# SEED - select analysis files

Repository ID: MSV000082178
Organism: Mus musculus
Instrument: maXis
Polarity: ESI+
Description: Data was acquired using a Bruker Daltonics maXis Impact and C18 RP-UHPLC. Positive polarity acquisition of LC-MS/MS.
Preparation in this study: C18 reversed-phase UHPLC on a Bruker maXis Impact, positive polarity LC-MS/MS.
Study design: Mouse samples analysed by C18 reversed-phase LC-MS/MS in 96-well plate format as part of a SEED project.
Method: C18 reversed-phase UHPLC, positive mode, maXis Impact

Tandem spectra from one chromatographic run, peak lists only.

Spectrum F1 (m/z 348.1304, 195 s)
156.0729 38
187.1072 46
195.0904 43
211.0836 100
283.1068 45
301.1213 41
311.1004 70
329.1210 39
330.1159 73
348.1292 52

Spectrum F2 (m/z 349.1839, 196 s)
84.0809 10
120.0790 5
132.0419 5
195.0855 6
206.1198 5
211.0822 8
311.1026 10
329.1151 7
330.1172 9
349.1819 100

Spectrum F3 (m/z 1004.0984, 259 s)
159.0928 60
160.0960 10
171.1120 17
199.1065 17
203.0821 28
751.4366 10
890.3770 100
891.3806 40
892.3839 13
908.9031 14

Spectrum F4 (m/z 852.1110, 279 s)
70.0679 6
86.0973 8
115.0531 7
130.0664 3
142.0642 31
159.0918 100
160.0946 12
203.0807 42
204.0779 4
603.1906 4

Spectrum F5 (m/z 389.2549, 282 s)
157.1010 7
180.1019 5
281.8914 7
387.2350 49
389.2510 100

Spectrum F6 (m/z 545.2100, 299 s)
355.2627 100
356.2645 19
409.1819 24
411.2198 39
429.2320 38
447.2424 52
448.2427 20
509.1922 24
527.1998 82
545.2095 24

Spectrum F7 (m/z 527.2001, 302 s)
355.2600 30
393.2113 34
411.2203 98
412.2251 31
429.2312 100
430.2349 28
447.2422 74
448.2434 26
509.1858 46
527.1973 74

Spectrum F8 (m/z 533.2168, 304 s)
142.9385 100
413.2697 15
417.2370 22
435.2499 11
447.2424 22
465.2556 31
483.2635 68
530.3461 16
531.3611 14
533.2178 19

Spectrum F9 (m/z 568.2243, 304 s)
393.2107 16
411.2201 54
412.2235 17
429.2309 41
447.2415 47
465.2509 16
509.1874 29
527.1979 100
528.2018 33
545.2093 48

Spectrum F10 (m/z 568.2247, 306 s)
411.2206 49
429.2309 52
430.2365 21
447.2430 56
448.2456 19
491.1786 17
509.1895 21
527.1987 100
528.2008 39
545.2078 42

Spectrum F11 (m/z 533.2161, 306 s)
142.9386 100
415.2439 13
417.2381 19
447.2412 27
465.2527 34
466.2533 12
483.2645 97
484.2664 18
531.3506 12
533.2153 20

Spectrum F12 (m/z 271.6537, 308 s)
118.0411 10
197.0581 18
213.0906 29
225.0556 13
226.0610 41
237.0533 17
253.0495 20
254.0567 34
269.0807 100
270.0835 37

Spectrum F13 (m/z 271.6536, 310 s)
118.0415 14
197.0584 17
198.0665 12
213.0891 24
226.0615 31
237.0540 24
253.0496 20
254.0559 35
269.0811 100
270.0838 30

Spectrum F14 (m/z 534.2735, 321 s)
429.2305 17
430.2333 6
447.2410 54
448.2458 14
463.2346 6
465.2524 100
466.2553 32
483.2622 27
484.2654 10
511.2599 20

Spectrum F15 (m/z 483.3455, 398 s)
480.3181 7
481.3296 18
483.3453 100

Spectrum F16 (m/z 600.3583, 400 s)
547.2919 4
559.3311 11
561.3380 2
565.3000 3
575.2883 9
577.3431 100
578.3461 39
579.3486 8
595.3537 27
596.3576 9

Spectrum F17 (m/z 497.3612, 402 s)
184.0750 7
495.3090 42
495.3578 5
497.3592 100

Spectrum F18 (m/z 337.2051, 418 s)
109.1022 2
128.9862 2
167.0327 2
257.1035 2
319.1299 2
319.1939 37
320.1963 4
335.1860 4
337.2047 100

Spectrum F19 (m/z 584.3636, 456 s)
261.2222 11
279.2315 26
280.2339 5
297.2425 9
543.3343 7
561.3467 100
562.3503 35
563.3546 7
579.3578 26
580.3585 12

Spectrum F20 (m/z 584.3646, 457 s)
109.1009 5
261.2216 11
279.2314 27
297.2424 6
543.3348 6
561.3474 100
562.3499 31
563.3513 6
579.3575 30
580.3619 10

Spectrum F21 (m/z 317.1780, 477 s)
128.9854 7
147.0009 3
165.0046 4
169.0560 3
209.0869 4
232.9364 5
245.1090 4
279.1242 4
317.1791 100

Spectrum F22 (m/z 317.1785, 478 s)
97.9689 10
110.9751 17
124.9898 9
317.1791 100

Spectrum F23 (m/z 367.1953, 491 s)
97.9682 4
105.0002 4
123.0133 4
141.0225 4
171.1166 5
193.0527 5
209.0492 5
219.0684 4
227.0599 11
367.1937 100

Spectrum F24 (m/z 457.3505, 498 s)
162.0207 16
165.0908 13
191.0053 4
457.3498 100

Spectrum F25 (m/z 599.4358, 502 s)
319.1946 37
320.2007 6
337.2046 100
338.2076 21
355.2162 10

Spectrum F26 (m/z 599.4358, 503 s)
319.1930 30
320.1967 5
337.2047 100
338.2084 25
339.2072 2
355.2142 11
356.2209 3

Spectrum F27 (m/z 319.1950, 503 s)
97.9675 16
319.1934 100

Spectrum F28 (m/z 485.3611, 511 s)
483.3691 5
485.3604 100

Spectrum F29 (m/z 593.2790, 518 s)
331.2202 4
505.2271 4
533.2548 14
534.2600 5
591.4651 4
593.2756 100

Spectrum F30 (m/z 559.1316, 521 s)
223.0632 12
225.0615 8
287.0067 9
299.0632 10
300.0626 9
301.0582 6
355.0667 12
357.0640 11
373.0937 5
559.1320 100

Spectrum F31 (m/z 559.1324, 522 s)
223.0659 9
225.0446 9
225.0619 8
226.0353 5
227.0422 6
301.0583 9
308.9050 7
355.0731 7
357.0621 7
559.1318 100

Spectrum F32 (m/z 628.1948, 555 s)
223.0634 65
225.0439 22
285.0099 42
299.0616 51
300.0621 16
355.0704 100
356.0699 40
357.0677 19
359.0298 21
371.1010 24

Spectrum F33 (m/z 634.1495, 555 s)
223.0614 13
225.0603 13
287.0061 11
299.0655 12
355.0638 12
356.0695 18
357.0693 34
358.0705 32
361.0262 18
634.1534 100

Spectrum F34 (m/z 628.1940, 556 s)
223.0625 58
224.0642 12
225.0442 21
285.0098 38
299.0616 47
355.0694 100
356.0691 28
357.0658 17
359.0294 27
371.1020 17

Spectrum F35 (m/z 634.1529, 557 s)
224.0644 16
287.0112 13
300.0611 11
301.0609 13
356.0689 15
357.0686 33
358.0701 21
362.0236 11
373.0975 13
634.1516 100

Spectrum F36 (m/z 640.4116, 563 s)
87.0429 10
460.8128 6
617.4031 10
640.4104 100

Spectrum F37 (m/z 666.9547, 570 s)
87.0455 100
646.4281 25
663.4454 28

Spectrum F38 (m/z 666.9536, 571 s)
87.0460 100
145.0855 20
646.4222 57
646.9324 22
663.4315 19

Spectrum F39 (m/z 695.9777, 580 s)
87.0458 100
203.1284 16
229.1425 13
447.2877 14
467.2964 14
675.4467 15
693.4570 16

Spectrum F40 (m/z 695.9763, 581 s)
87.0454 100
261.1671 16
341.1924 19
582.7143 17

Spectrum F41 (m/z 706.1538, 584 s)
223.0636 24
299.0612 30
355.0692 45
356.0678 53
357.0683 28
359.0304 23
361.0276 19
447.2920 22
505.3364 17
706.1496 100

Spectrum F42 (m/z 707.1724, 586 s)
299.0596 8
355.0703 7
357.0696 10
373.1019 7
409.2703 11
438.2940 11
467.3113 8
563.3672 7
705.4596 8
707.1685 100

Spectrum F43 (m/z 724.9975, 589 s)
87.0450 100
99.0798 21
203.1273 32
380.2493 18
438.2893 29
447.2977 21
467.8049 17
505.3398 18
554.8745 28
563.3854 27

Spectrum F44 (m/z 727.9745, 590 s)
87.0445 26
203.1316 7
261.1717 5
704.4655 9
706.1490 5
725.1565 10
725.4989 34
725.8319 52
726.1666 25
727.9760 100

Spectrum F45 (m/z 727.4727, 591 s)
87.0462 21
203.1273 7
371.2421 4
704.4656 4
704.9744 3
724.8187 6
725.1503 10
725.4968 31
725.8311 35
727.4747 100

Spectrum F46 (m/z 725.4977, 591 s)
87.0451 40
117.0918 16
186.1231 12
203.1280 21
409.2699 11
438.2868 10
447.2854 10
467.3104 15
679.4701 12
725.4951 100

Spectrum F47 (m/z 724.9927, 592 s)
87.0445 100
115.0739 21
380.2513 13
380.7481 18
389.2508 28
447.2955 14
525.3521 19
563.3721 15
679.4562 17
704.4707 19

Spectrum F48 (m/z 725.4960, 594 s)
87.0455 44
117.0918 22
203.1289 12
409.2708 24
409.7724 14
438.2900 15
438.7934 11
447.2933 20
496.3358 18
725.4996 100

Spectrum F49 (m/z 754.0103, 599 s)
87.0449 100
203.1275 62
233.1751 26
733.4932 44

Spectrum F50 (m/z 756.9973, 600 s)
87.0455 23
203.1255 6
341.1925 3
417.2472 3
733.9894 3
754.5140 4
756.9985 100

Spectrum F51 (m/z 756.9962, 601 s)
87.0453 11
145.0858 4
203.1259 4
226.9582 3
261.1710 4
649.4155 3
756.9963 100

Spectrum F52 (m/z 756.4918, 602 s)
87.0448 18
200.1226 4
203.1247 4
591.3685 4
649.4094 3
733.9980 4
756.4937 100

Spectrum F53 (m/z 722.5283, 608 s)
117.0904 79
175.1325 100
409.2650 93
438.2883 82
447.2926 88
467.3087 58
467.8056 58
496.3293 68
505.3325 63
525.3515 85

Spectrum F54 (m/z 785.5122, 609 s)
81.0337 3
87.0452 20
145.0836 4
200.1172 2
203.1268 8
496.3281 3
726.1597 2
783.5392 13
783.8754 20
785.5140 100

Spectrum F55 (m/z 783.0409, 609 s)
87.0458 100
117.0882 20
145.0834 22
203.1297 33
409.2669 32
725.4890 20
725.8366 25
726.1749 21
779.5187 17
783.0352 17

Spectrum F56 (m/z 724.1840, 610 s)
117.0917 85
409.2670 72
438.2886 93
447.2923 100
467.3147 75
496.3297 90
505.3392 65
525.3492 80
554.3791 63
679.4657 67

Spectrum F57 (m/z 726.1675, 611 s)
389.2494 15
409.2675 13
438.2906 16
447.3001 13
467.3087 16
496.3317 20
525.3536 11
563.3746 13
679.4592 14
726.1674 100

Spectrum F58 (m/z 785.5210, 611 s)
80.9480 3
87.0448 20
117.0907 4
200.1216 3
203.1279 6
726.1725 3
763.5207 3
783.5372 13
783.8755 14
785.5164 100

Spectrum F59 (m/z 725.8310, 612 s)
389.2473 7
409.2686 8
438.2887 9
447.2926 11
467.3091 8
496.3253 10
525.3514 7
621.4183 11
679.4564 8
725.8351 100

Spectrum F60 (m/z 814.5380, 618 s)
87.0442 16
88.0516 2
200.1218 3
203.1284 5
261.1666 3
417.2465 4
533.3402 2
791.5500 3
812.0517 3
814.5368 100

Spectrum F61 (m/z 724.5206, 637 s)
158.9655 58
226.9512 70
380.2448 75
389.2515 65
409.2685 100
438.2913 85
447.2949 80
505.3385 81
525.3476 84
554.3726 57

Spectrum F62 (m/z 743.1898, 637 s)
117.0889 86
175.1330 71
389.2497 84
409.7670 77
447.2896 83
467.3062 79
496.3288 100
505.3292 95
525.3510 91
621.4154 77

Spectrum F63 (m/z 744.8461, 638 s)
389.2542 10
409.2655 9
438.2905 19
467.3077 14
496.3306 11
505.3321 9
554.3768 10
621.4249 10
679.4586 11
744.8463 100

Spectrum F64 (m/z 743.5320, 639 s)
87.0451 68
117.0933 64
233.1722 53
389.2438 76
409.2652 77
438.2902 100
447.2935 79
467.3094 89
505.3353 70
621.4175 64

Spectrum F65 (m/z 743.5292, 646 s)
175.1331 83
186.1246 84
409.2670 76
438.2861 84
467.3080 100
496.3297 89
505.3351 75
621.4182 77
679.4642 78
737.5030 98

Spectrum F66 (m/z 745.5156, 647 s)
380.2479 11
409.2679 13
409.7674 12
438.2885 13
447.2922 14
467.3121 15
467.8131 12
496.3319 14
525.3514 14
745.5155 100

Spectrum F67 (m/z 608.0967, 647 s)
90.9774 70
175.1335 61
226.9537 68
362.8233 63
389.2514 100
467.3100 52
505.3322 58
605.4222 95

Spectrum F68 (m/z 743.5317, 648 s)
175.1324 61
186.1236 57
409.2665 74
438.2894 70
447.2951 73
467.3091 100
496.3293 63
505.3343 71
679.4542 54
737.5054 62

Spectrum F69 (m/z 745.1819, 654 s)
117.0902 7
351.2253 6
409.2696 7
438.2923 9
467.3079 10
496.3318 6
525.3515 6
679.4580 7
737.5013 7
745.1798 100

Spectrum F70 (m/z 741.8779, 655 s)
389.2492 68
409.2684 70
438.2875 100
447.2914 84
467.3083 82
496.3336 84
505.3317 60
525.3542 66
621.4206 59
737.4992 71

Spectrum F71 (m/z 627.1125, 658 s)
117.0901 27
158.9633 81
216.9217 44
218.9202 32
226.9504 100
409.2623 24
447.2939 34
505.3338 26
563.3729 27
624.0372 26

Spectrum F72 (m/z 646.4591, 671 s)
157.1043 57
158.9651 77
175.1331 77
226.9510 100
371.1734 56
389.2487 54
409.2706 93
447.2910 84
505.3307 82
621.4212 82

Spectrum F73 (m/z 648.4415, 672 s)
90.9768 4
117.0913 5
158.9655 4
226.9504 5
389.2526 5
438.2900 4
447.2940 3
505.3308 4
621.4197 4
648.4438 100

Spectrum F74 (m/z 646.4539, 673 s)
115.0742 64
186.1261 100
226.9513 71
313.2005 73
438.2905 87
447.3001 95
496.3228 64
505.3322 89
563.3737 86
621.4172 64

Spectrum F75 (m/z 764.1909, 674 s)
87.0455 15
226.9491 31
438.2857 14
496.3318 13
525.3548 14
679.4574 13
744.8413 20
745.1797 17
745.5157 17
764.1917 100

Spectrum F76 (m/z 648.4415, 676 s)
117.0902 4
226.9496 5
389.2474 6
438.2867 4
447.2943 6
467.3120 5
505.3291 4
525.3493 3
563.3738 3
648.4424 100

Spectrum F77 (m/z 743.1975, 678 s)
137.1049 75
226.9473 88
243.9378 60
380.2444 64
389.2504 69
467.3148 100
467.8061 75
525.3489 84
583.9107 62
737.5002 76

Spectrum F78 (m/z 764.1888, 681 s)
117.0901 6
226.9498 19
409.2673 7
447.2896 6
467.3073 10
467.8129 7
505.3307 6
554.3727 8
737.5068 8
764.1901 100

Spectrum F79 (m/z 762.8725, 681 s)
117.0894 47
158.9644 56
216.9206 50
226.9491 100
409.2692 62
447.2944 47
467.3110 69
496.3297 56
525.3510 47
621.4196 52

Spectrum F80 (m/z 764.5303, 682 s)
226.9518 17
389.2488 7
409.2700 6
438.2881 11
438.7910 7
447.2909 6
467.3043 5
496.3305 10
554.3696 5
764.5248 100

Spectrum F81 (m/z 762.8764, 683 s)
158.9634 38
175.1339 38
226.9509 100
409.2680 56
438.2860 38
467.3070 38
525.3501 47
554.3766 39
679.4630 57
737.5084 41

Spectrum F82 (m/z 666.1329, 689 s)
117.0921 19
158.9652 48
226.9498 100
409.2661 23
438.2880 26
447.2881 14
525.3510 15
554.3680 16
563.3749 15
663.4257 17

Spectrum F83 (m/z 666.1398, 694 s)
158.9639 58
175.1343 25
226.9516 100
389.2495 33
409.2688 29
438.2873 28
447.2900 36
467.3093 27
496.3344 37
621.4160 30

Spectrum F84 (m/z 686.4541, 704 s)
87.0454 16
158.9628 11
226.9518 22
667.4563 26
667.7933 14
668.1256 8
671.1191 6
679.4583 7
684.4559 6
686.4534 100

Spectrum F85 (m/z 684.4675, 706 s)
87.0453 54
117.0900 40
158.9647 46
200.1171 42
226.9497 100
438.2863 45
447.2889 47
467.3085 36
563.3814 32
621.4333 31

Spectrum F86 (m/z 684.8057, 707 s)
87.0466 31
158.9617 39
226.9506 100
467.3116 33
496.3263 35
505.3346 29
621.4191 30
670.7838 30
671.1180 37
679.4690 29

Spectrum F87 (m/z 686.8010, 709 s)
87.0454 4
447.2941 6
467.3048 4
467.8162 4
525.3517 4
667.4621 5
667.7881 5
668.1326 4
679.4540 4
686.8023 100

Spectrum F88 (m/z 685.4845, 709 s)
158.9671 72
226.9499 100
313.1997 53
389.2473 68
438.2875 51
447.2885 57
467.3082 69
505.3395 64
554.3708 56
621.4184 72

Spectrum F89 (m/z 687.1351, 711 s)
117.0923 4
158.9644 4
389.2483 4
409.2640 4
438.2906 4
447.2943 6
505.3346 4
554.3673 4
679.4693 4
687.1385 100

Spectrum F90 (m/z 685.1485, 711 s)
87.0464 57
117.0928 57
226.9511 100
233.1763 69
438.2917 94
447.2910 65
467.3123 63
496.3307 70
505.3346 57
554.3680 60

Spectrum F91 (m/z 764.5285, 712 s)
226.9504 15
409.2624 7
447.2917 7
467.3103 7
467.8146 7
496.3294 8
505.3355 7
525.3522 6
554.3712 6
764.5276 100

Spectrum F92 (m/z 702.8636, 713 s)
90.9784 9
158.9642 34
162.9994 3
216.9245 4
226.9504 100
362.9249 16
669.4397 4
699.4509 7

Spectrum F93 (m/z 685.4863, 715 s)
117.0903 88
380.2475 87
389.2506 84
409.2698 92
438.2861 74
447.2926 100
467.3082 74
563.3813 78
621.4180 68
679.4655 78

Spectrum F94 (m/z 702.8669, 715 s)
90.9783 13
158.9638 21
226.9152 4
226.9508 100
294.9385 9
298.9772 4
362.9245 11
699.4702 9
699.9528 5

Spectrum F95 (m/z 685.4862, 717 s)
117.0909 75
158.9630 71
409.2674 70
438.2910 94
447.2902 100
496.3313 64
505.3350 66
563.3770 78
621.4206 65
679.4595 78

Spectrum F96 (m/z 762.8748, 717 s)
158.9628 37
175.1318 59
226.9494 100
273.1878 32
438.2910 74
467.3185 32
496.3281 50
496.8310 30
505.3337 29
737.4999 38

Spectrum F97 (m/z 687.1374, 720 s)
226.9512 4
389.2520 5
409.2671 5
438.2891 5
447.2921 5
467.3104 4
496.3272 3
525.3498 3
679.4668 3
687.1372 100

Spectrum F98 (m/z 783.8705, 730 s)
226.9510 10
409.2707 5
438.2830 9
438.7962 5
447.2889 5
467.3149 9
641.4316 5
679.4648 6
737.5016 8
783.8792 100
